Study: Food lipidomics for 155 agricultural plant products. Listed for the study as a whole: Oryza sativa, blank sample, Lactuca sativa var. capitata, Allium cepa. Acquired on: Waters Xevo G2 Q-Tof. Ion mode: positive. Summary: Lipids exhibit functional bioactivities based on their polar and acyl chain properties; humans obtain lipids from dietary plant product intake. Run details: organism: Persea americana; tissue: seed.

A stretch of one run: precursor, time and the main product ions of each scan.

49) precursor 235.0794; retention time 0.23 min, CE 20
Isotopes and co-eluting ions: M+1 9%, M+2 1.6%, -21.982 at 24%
> 50 %:
105.0707
15–50 %:
124.0836 / 155.0666 / 158.0743 / 191.0834 / 213.8510

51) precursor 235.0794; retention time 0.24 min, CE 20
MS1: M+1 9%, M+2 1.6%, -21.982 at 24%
> 50 %:
114.9525 / 125.8054 / 204.6579

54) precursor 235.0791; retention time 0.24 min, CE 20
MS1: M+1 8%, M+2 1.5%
> 50 %:
155.8606
15–50 %:
117.0678 / 140.1493 / 157.0226
4–15 %:
101.0212 / 103.0512 / 132.0535 / 146.0766 / 147.1189 / 151.0784

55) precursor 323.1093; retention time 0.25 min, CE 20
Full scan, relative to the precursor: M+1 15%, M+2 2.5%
> 50 %:
127.0408 / 281.0984
15–50 %:
133.0570

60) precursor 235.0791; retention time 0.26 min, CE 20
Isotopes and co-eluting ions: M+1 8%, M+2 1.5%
> 50 %:
118.0347 / 130.0658 / 159.0839
15–50 %:
103.0485 / 114.9450 / 131.0902 / 133.0569 / 149.0569 / 155.9728 / 165.0506 / 199.0413

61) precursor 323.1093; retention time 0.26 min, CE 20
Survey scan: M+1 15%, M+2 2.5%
> 50 %:
323.1133
4–15 %:
117.0722 / 135.8428 / 151.0693 / 157.0721 / 196.0489 / 197.0376 / 201.1401 / 202.1001 / 204.0807

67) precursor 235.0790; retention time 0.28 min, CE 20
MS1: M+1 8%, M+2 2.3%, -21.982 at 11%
> 50 %:
235.0789
15–50 %:
101.0190 / 101.0270 / 115.0525 / 115.0611 / 132.0552 / 145.0616 / 146.0636 / 146.9139 / 147.1049 / 170.0950 / 171.0872 / 186.1426 / 207.1381

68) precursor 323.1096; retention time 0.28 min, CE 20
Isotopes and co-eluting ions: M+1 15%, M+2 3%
> 50 %:
101.0285
15–50 %:
109.0258 / 115.9652 / 123.0758 / 145.0635 / 161.0912 / 164.0220 / 201.1276

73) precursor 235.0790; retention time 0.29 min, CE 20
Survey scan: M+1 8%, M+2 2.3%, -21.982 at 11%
> 50 %:
106.0775 / 114.9472 / 121.0958 / 146.0670 / 235.0774
15–50 %:
109.0627 / 115.0583 / 133.0939

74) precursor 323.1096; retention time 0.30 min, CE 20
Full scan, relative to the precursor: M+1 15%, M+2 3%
> 50 %:
127.0404 / 133.1014
15–50 %:
107.0880 / 121.0682 / 153.0677 / 162.0506 / 163.0753 / 171.0841 / 187.0812 / 196.0898 / 201.1286 / 209.1698 / 307.1078

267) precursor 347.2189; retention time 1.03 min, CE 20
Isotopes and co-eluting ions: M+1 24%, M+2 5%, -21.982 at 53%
> 50 %:
347.2231
15–50 %:
107.0885 / 139.0771 / 189.0295

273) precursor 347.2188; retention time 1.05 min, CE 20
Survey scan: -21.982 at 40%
> 50 %:
131.0742 / 158.0988 / 330.2782 / 347.2147
15–50 %:
169.0409

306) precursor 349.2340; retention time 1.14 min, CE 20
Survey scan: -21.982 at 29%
> 50 %:
103.0361 / 104.0670 / 105.0711 / 107.0908 / 137.1266 / 157.0911 / 161.1393 / 200.1630 / 238.1857
15–50 %:
109.1005

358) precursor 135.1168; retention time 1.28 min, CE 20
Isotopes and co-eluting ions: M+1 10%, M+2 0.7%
> 50 %:
107.0656

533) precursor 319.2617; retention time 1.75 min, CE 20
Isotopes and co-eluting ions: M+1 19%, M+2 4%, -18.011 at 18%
> 50 %:
131.0918 / 134.0896 / 145.1080 / 147.1195 / 173.1281 / 181.0381
15–50 %:
109.1021 / 121.1032 / 124.0762

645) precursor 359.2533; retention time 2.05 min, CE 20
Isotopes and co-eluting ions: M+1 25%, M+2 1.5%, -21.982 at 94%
> 50 %:
109.0382 / 118.0859 / 121.0988 / 133.1011 / 147.1163 / 155.0847

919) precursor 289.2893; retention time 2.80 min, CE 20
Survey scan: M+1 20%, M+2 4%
> 50 %:
108.0821 / 175.0809 / 255.2169

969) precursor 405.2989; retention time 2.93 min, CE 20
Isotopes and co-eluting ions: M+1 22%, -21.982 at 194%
> 50 %:
125.0295 / 405.3015
15–50 %:
121.1042 / 125.0224 / 263.1105

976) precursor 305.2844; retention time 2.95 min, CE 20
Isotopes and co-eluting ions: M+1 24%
> 50 %:
121.1049
15–50 %:
105.0686 / 119.0840 / 225.0487
